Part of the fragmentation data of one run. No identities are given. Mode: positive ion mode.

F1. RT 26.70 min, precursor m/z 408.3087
206.170 22
220.107 230
221.132 868
222.129 174
248.187 73
249.151 327
250.163 999
266.162 727
267.168 46
278.251 22
294.298 103
334.363 124
362.329 725
363.273 416
364.386 21
390.362 160
391.362 90
406.320 283

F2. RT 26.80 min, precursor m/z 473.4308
149.001 108
197.128 134
247.169 74
263.082 74
312.355 105
385.336 86
397.283 83
401.386 80
410.370 197
413.214 103
414.726 144
417.223 533
418.324 106
428.425 102
437.331 161
441.487 94
455.476 999
456.373 619

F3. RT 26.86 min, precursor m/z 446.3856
128.950 97
235.182 85
308.250 74
334.266 78
344.154 77
361.228 133
362.364 102
373.310 170
383.187 166
386.059 136
389.311 188
390.396 113
391.216 85
411.386 109
428.356 776
429.269 674
430.226 999
431.156 107

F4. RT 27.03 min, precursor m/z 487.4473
163.173 129
175.110 141
226.131 206
228.219 266
284.144 129
289.226 126
327.389 132
347.311 123
361.241 231
405.926 171
427.434 441
429.314 387
431.279 323
442.356 238
445.363 184
457.686 123
469.467 999
470.386 656

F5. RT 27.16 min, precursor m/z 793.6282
184.084 527
408.504 373
419.960 382
480.584 393
555.534 358
566.232 615
567.627 427
606.796 365
608.709 999
708.531 380
719.687 425
734.589 539
735.591 986
749.573 523
775.577 516
776.369 875
785.181 551
793.639 798

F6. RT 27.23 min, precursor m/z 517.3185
117.049 120
211.101 103
235.104 121
321.211 206
323.137 999
331.379 166
365.935 144
377.309 233
391.303 207
417.378 162
439.293 101
441.504 118
457.412 554
461.347 199
471.329 116
481.230 178
499.475 937
500.280 162

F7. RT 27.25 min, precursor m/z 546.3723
161.026 68
383.472 188
388.346 83
458.487 70
461.346 137
475.300 89
484.377 67
485.429 62
486.527 146
487.450 999
488.383 176
489.720 74
501.522 124
510.711 72
511.554 78
514.629 79
528.472 425
529.453 984

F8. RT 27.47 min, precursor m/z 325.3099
95.085 310
97.101 183
109.101 369
111.117 224
121.101 192
123.117 576
125.132 145
129.091 283
137.133 266
149.133 121
151.148 127
157.123 191
163.149 134
165.163 119
266.990 220
289.288 119
307.300 194
325.306 999

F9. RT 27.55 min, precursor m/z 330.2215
85.064 40
177.142 69
203.949 61
209.127 39
218.097 53
246.288 77
253.228 66
253.953 144
267.318 98
269.292 80
270.283 999
271.156 71
272.109 81
285.186 111
288.261 83
295.123 65
312.375 747
313.240 235

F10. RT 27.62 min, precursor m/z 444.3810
128.954 259
176.993 999
189.867 189
267.982 179
269.235 170
403.454 182
404.295 203

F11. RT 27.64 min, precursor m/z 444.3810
176.826 175
310.853 67
318.311 81
325.402 87
336.282 84
341.156 96
357.310 90
358.987 239
360.141 122
384.337 82
386.421 58
387.216 92
399.416 224
408.476 62
409.383 77
426.383 222
427.293 343
429.083 999

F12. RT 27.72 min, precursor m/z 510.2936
167.937 73
384.307 84
426.404 91
447.437 23
449.290 999
450.252 63
452.355 26
465.445 24
491.367 29
492.412 88
493.435 104

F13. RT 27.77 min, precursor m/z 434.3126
151.067 74
308.284 72
321.073 174
323.033 196
324.242 84
324.917 93
347.208 59
350.113 85
374.244 67
375.349 98
376.280 285
377.374 89
378.324 170
389.398 123
415.459 186
416.374 999
417.409 495
418.322 59

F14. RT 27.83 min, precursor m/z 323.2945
95.085 358
97.101 191
109.101 599
113.060 587
123.080 276
123.117 569
127.075 171
137.096 256
137.132 408
141.091 198
151.112 201
151.148 311
155.107 194
165.164 169
179.179 159
277.289 286
305.283 333
323.292 999

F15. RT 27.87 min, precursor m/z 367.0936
109.107 113
111.094 70
123.062 118
125.125 85
151.105 91
165.079 101
193.160 83
233.107 84
235.161 53
239.278 66
247.205 59
265.136 86
309.121 641
323.306 66
331.284 196
339.911 207
348.417 95
349.310 999

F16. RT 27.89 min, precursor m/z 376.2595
179.132 62
193.097 88
207.174 69
236.232 202
244.264 61
250.053 161
260.287 51
263.792 52
291.244 119
292.177 119
293.330 125
304.222 67
316.181 63
331.255 74
340.293 161
348.242 187
358.359 999
359.317 167

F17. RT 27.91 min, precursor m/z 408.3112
123.114 27
177.218 33
221.170 61
250.219 39
266.175 29
289.785 21
327.354 35
336.133 23
348.132 31
349.218 52
350.352 39
351.224 22
363.189 999
372.317 33
376.290 38
390.403 467
391.330 205
399.987 75

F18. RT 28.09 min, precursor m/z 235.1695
109.099 48
113.020 142
118.057 999
121.126 78
129.038 82
131.049 118
135.095 74
139.158 84
151.093 226
159.081 47
160.997 74
163.194 46
165.149 134
175.159 101
179.119 398
193.149 226
217.097 605
217.858 54

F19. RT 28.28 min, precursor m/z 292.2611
128.954 378
131.950 32
246.184 40
292.262 999

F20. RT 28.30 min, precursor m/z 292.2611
85.035 285
123.093 164
134.104 150
163.103 231
180.137 127
191.188 381
194.937 223
204.197 112
206.949 248
208.024 237
214.091 114
223.111 128
232.142 269
235.128 233
239.108 139
257.119 722
274.250 999
275.233 986

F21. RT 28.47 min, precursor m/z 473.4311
267.297 103
361.350 159
378.819 163
388.390 111
398.333 191
401.226 175
410.379 154
414.328 115
415.337 102
417.253 999
418.299 125
428.279 375
429.307 142
445.449 126
455.435 977
456.422 886
457.262 148
465.201 109

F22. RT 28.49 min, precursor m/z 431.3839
163.098 81
164.139 103
173.038 163
174.089 156
199.207 118
209.082 113
210.200 105
227.115 173
228.148 489
229.148 453
244.141 719
245.160 999
312.344 107
313.297 79
320.958 107
322.991 98
414.349 122
415.359 220

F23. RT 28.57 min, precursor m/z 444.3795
223.133 342
224.228 229
257.254 561
285.230 140
318.352 198
325.321 221
328.327 204
330.346 182
359.139 233
381.447 147
384.963 270
386.377 370
387.121 162
388.241 512
399.389 258
400.105 176
426.378 999
427.384 518

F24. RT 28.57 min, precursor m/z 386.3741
95.922 138
128.953 242
189.126 174
251.097 147
259.834 138
300.324 258
331.209 154
386.370 999

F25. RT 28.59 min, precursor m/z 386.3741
217.109 198
218.076 163
232.080 83
245.009 115
247.217 124
256.072 83
294.140 87
301.289 167
326.391 259
327.238 106
328.315 147
329.326 156
330.312 134
341.369 307
343.091 126
360.298 90
368.335 999
369.249 957

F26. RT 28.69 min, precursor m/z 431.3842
95.085 47
97.101 26
98.984 261
107.085 24
109.101 25
121.101 25
123.079 20
163.149 38
175.148 43
208.953 55
210.951 39
228.197 32
311.294 999
312.298 439
343.015 31
361.029 25

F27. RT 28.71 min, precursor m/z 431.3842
149.024 42
163.073 124
173.066 224
175.068 65
181.098 74
191.040 49
193.111 85
198.126 102
209.104 110
211.175 47
226.100 77
227.084 147
228.129 568
244.075 999
272.176 44
311.289 150
312.264 63
386.263 39

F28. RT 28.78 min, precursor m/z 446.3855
226.097 824
243.229 68
244.184 97
286.003 82
320.274 150
355.240 116
383.399 101
387.202 113
389.296 72
390.321 85
401.356 131
410.424 101
411.390 77
427.780 84
428.421 443
429.295 509
430.113 999
431.128 124

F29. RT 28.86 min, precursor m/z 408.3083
123.020 55
135.987 49
220.137 337
221.103 780
222.086 305
249.171 334
250.124 999
266.168 657
294.105 296
334.375 108
348.718 68
351.254 46
362.354 765
363.298 300
366.204 77
389.652 184
390.350 530
391.321 297

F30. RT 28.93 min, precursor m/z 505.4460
127.072 29
138.128 13
140.107 67
239.198 82
266.172 23
281.195 563
321.275 12
351.322 240
393.321 579
433.401 39
434.358 17
490.426 23
505.446 999

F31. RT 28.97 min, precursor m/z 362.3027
109.088 194
159.063 359
163.116 149
176.157 120
204.250 129
206.236 132
250.283 161
275.168 156
278.020 154
285.286 145
292.355 258
302.102 222
303.302 232
320.159 119
326.357 237
344.396 917
345.389 999
359.418 189

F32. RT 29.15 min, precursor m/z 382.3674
340.411 29
354.391 999
355.416 45
364.388 113
365.372 51

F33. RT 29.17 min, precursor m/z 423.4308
123.091 33
140.025 999
301.243 42
339.092 28
349.429 102
350.301 78
365.377 46
367.258 119
368.286 28
377.371 546
378.361 106
381.237 26
387.398 49
395.391 27
405.412 590
406.438 124
407.359 29
415.036 49

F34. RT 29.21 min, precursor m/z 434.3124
109.025 176
205.196 141
213.056 99
293.113 108
320.999 336
322.915 999
324.050 104
346.212 108
349.349 137
355.226 100
371.207 134
374.239 180
375.264 130
376.333 358
393.389 365
402.324 96
415.890 282
417.412 909

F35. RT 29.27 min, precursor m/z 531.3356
107.116 36
119.896 32
122.153 41
128.954 54
144.990 34
191.170 38
219.127 38
309.162 151
320.281 35
419.198 86
419.703 45
441.254 72
443.234 56
446.361 83
475.261 999
475.478 48

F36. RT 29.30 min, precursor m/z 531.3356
377.319 35
401.230 20
441.409 31
446.438 75
471.250 26
473.474 43
475.326 999
487.695 26
495.689 26
512.942 34
513.545 94
514.529 39

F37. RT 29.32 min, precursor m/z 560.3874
215.129 71
329.333 68
417.375 63
447.351 86
455.340 72
475.318 148
481.321 67
501.546 115
502.598 261
515.563 124
516.473 62
517.467 83
524.632 96
542.493 999
543.472 547
544.727 173
551.803 183
552.448 74

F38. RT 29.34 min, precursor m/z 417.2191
305.174 77
307.162 21
319.171 49
357.346 25
359.323 34
361.198 999
362.297 69
363.254 141
375.288 88
399.331 119
400.296 30

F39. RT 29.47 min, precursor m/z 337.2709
95.085 54
100.977 21
109.101 75
111.117 57
114.954 30
120.074 20
120.918 23
123.117 66
136.036 23
137.131 36
151.148 24
165.164 37
190.073 21
209.885 26
307.280 50
319.299 53
337.272 999

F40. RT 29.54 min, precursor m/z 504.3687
217.024 20
221.128 33
239.116 350
343.266 40
361.325 89
427.405 67
443.437 43
469.414 106
485.870 39
487.305 999

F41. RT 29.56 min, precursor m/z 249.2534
117.983 214
123.067 35
131.996 999
132.923 34
176.155 47
193.154 27
231.156 117
232.135 61

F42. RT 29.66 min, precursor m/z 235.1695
83.073 32
95.091 36
111.098 33
118.059 999
128.914 62
133.011 40
137.027 40
149.097 45
151.058 114
153.066 80
161.133 88
164.180 34
165.089 34
175.154 80
177.081 75
179.195 137
217.202 360
218.036 63

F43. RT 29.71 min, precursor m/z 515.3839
167.058 119
321.234 622
371.371 126
384.422 126
427.428 152
430.951 375
433.169 191
455.369 240
456.316 141
457.366 220
459.389 306
462.526 170
469.559 250
479.546 132
480.458 184
497.448 999
498.462 280
506.608 284

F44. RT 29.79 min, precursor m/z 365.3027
95.093 60
97.063 147
109.095 52
111.024 151
123.018 106
125.030 52
137.123 64
155.030 87
235.236 60
253.195 100
267.297 60
291.355 110
297.186 327
307.355 209
313.352 109
322.104 54
347.339 999
348.366 102

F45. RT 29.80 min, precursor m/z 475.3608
109.101 23
128.953 23
139.075 30
149.132 32
151.148 39
195.138 999
196.141 693
222.976 27
331.191 29
332.193 70
362.159 52
363.161 76
418.223 98
419.225 313
458.333 42
475.365 30

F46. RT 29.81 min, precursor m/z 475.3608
332.274 23
418.363 34
419.292 139
458.408 999

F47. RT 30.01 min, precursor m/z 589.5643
249.226 73
305.275 68
306.276 999
337.263 68
373.361 61
455.309 69
458.401 106
502.488 424
505.017 224
529.596 193
531.421 154
544.544 69
557.405 105
558.397 71
561.382 79
571.543 228
572.544 110
573.535 156

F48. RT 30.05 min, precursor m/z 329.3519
98.984 999
128.954 198
156.174 387
157.179 153
166.176 71
170.887 75
174.993 183
175.075 155
184.206 81
209.095 115
212.237 329
213.240 206
217.050 110
255.118 81
273.112 385
279.167 69
301.329 480
311.315 309

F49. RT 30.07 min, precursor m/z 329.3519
175.028 130
183.174 113
197.059 47
209.127 59
212.210 61
213.144 66
217.099 137
245.097 92
251.042 390
253.002 669
255.174 97
259.290 52
268.326 55
273.130 270
283.245 72
287.253 67
301.365 999
311.346 716

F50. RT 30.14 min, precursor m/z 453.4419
183.058 73
191.056 81
223.084 75
233.153 260
243.113 66
244.142 80
295.336 110
327.233 85
393.261 130
394.296 81
395.282 179
397.254 111
407.453 187
408.413 132
425.472 76
435.347 999
436.437 433
437.381 101

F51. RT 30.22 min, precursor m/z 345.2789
111.089 45
149.089 199
173.015 54
201.130 999
202.197 46
203.223 76
219.156 134
233.146 67
234.230 61
243.265 96
247.223 54
259.179 72
261.261 80
287.260 52
289.168 113
303.129 49
327.382 249
328.275 49

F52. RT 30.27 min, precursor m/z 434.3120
130.084 121
237.107 113
279.349 127
318.243 105
321.012 293
321.995 132
322.987 483
325.071 113
348.815 104
350.213 121
363.361 149
375.272 157
376.265 560
385.145 208
386.381 102
393.371 132
416.353 999
417.423 724

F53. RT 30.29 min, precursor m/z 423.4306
140.042 387
225.237 36
319.391 48
339.117 33
349.346 149
362.753 40
363.421 64
364.190 48
365.400 89
367.398 91
377.324 90
378.345 73
387.333 32
391.413 113
405.360 999
406.466 151
407.366 35
415.018 106

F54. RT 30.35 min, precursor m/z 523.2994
115.010 22
116.955 146
193.012 100
221.164 109
297.137 42
309.149 130
325.126 425
400.260 26
401.231 999
445.238 22
505.317 54
506.464 21

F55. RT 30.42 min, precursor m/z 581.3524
225.156 191
255.314 237
309.307 352
464.472 178
496.161 185
507.444 305
520.926 292
521.628 482
522.684 363
523.548 414
525.358 313
536.815 388
537.571 296
552.066 187
562.676 421
563.636 999
564.599 772
572.619 312

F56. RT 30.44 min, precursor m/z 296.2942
81.087 84
111.142 261
125.138 148
128.089 130
141.021 75
142.188 63
153.107 88
175.134 94
181.213 196
184.219 453
198.225 540
199.077 105
212.260 520
236.232 99
240.295 334
255.217 69
278.307 999
279.327 261

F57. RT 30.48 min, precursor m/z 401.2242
152.051 8
155.009 7
223.931 8
283.263 59
288.941 10
289.101 17
290.101 12
311.294 59
312.298 106
313.301 17
317.966 8
345.162 303
346.165 278
384.331 9
401.224 999

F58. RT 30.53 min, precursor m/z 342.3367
95.085 105
97.101 58
109.002 45
109.101 74
155.120 72
171.143 45
209.172 54
282.316 246
286.281 85
300.326 646
324.325 407
339.896 60
342.334 999

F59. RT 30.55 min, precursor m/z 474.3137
128.954 33
139.076 29
149.133 36
151.147 68
182.057 22
195.138 999
203.813 23
270.117 21
306.126 57
325.309 40
361.160 27
362.188 637
374.916 21
418.253 223
474.313 34

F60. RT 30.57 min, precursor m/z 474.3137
325.358 39
331.304 27
362.190 68
389.082 29
417.316 34
418.266 719
455.517 25
456.479 71
457.353 999

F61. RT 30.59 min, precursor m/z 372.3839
130.107 174
142.996 106
149.102 176
253.972 159
282.290 103
283.354 375
287.129 141
291.267 167
312.333 248
315.318 106
327.379 256
329.175 109
330.224 167
337.375 134
347.019 146
354.342 999
355.282 615
356.221 465

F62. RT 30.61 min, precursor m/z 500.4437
326.345 115
347.296 122
370.381 144
377.043 116
415.278 860
416.288 147
426.419 180
434.738 145
442.394 247
444.428 324
455.471 362
457.075 242
468.431 170
470.035 284
482.388 999
483.426 896
484.525 128
491.479 252

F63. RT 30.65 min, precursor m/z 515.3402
347.140 49
385.194 39
403.203 198
441.255 370
459.266 999
497.316 27

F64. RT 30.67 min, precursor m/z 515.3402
441.417 181
459.326 999
496.842 24
497.568 104

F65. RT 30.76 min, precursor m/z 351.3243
94.932 96
109.085 101
123.067 72
136.995 93
151.045 140
179.152 135
193.174 102
249.252 103
259.263 71
281.328 89
291.163 88
293.251 326
295.121 180
309.295 116
315.380 168
319.268 73
333.367 999
334.217 78

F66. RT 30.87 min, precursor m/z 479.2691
123.002 43
204.943 43
237.256 49
293.300 41
296.211 38
350.235 53
365.652 39
395.214 67
419.333 212
421.223 103
423.115 59
432.516 68
434.395 101
435.503 81
449.375 58
451.952 47
461.357 999
462.508 337

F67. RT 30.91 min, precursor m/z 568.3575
311.249 51
345.828 36
367.281 56
483.946 48
495.148 47
506.844 85
508.727 55
509.576 121
511.503 91
513.499 101
523.404 91
524.491 999
532.738 32
537.462 43
550.495 47
551.495 326
552.523 297
560.903 35

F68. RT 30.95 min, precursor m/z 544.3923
313.054 127
388.747 137
430.407 120
441.866 101
457.294 107
459.164 145
469.492 105
481.539 127
483.994 256
486.478 216
488.347 195
497.412 103
499.589 178
500.487 134
509.458 207
526.512 999
527.464 727
528.883 128

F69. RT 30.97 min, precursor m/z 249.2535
118.126 281
132.033 999
133.076 43
137.130 23
160.125 49
161.130 53
175.135 35
176.156 245
213.072 20
221.170 20
231.239 80
232.287 39

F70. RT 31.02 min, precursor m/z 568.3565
211.177 55
212.169 35
239.125 36
327.190 45
459.038 38
465.315 41
483.711 57
487.554 47
505.490 39
507.559 58
508.485 72
511.537 55
523.364 999
524.346 33
533.337 34
549.658 91
550.587 190
551.524 484

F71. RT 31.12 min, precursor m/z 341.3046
81.016 221
83.034 106
85.096 94
95.010 346
97.056 348
109.032 280
111.027 201
123.018 236
125.046 63
137.042 130
151.117 58
155.022 49
170.139 68
228.183 105
249.200 161
267.239 562
285.277 999
323.279 91

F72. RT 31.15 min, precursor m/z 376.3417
110.022 553
122.023 471
128.954 999
197.983 479
293.187 708

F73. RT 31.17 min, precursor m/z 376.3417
151.195 122
164.031 70
259.286 50
263.149 42
275.193 47
290.260 34
307.356 36
308.383 71
314.928 42
318.286 41
332.236 38
334.003 48
340.382 45
344.975 33
347.356 32
348.421 89
359.390 999
360.249 67

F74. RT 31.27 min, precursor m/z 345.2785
149.135 214
161.193 36
173.049 73
187.160 81
191.143 61
201.086 999
202.008 78
205.179 44
217.203 77
219.148 271
243.123 387
245.236 58
257.276 42
261.106 56
289.299 52
303.229 60
327.299 318
328.246 53

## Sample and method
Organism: Homo sapiens
MS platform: LTQ Orbitrap Velos
Time: 0 h
Material: primary lung fibroblasts
Treatment: icMERS-CoV infection
Method: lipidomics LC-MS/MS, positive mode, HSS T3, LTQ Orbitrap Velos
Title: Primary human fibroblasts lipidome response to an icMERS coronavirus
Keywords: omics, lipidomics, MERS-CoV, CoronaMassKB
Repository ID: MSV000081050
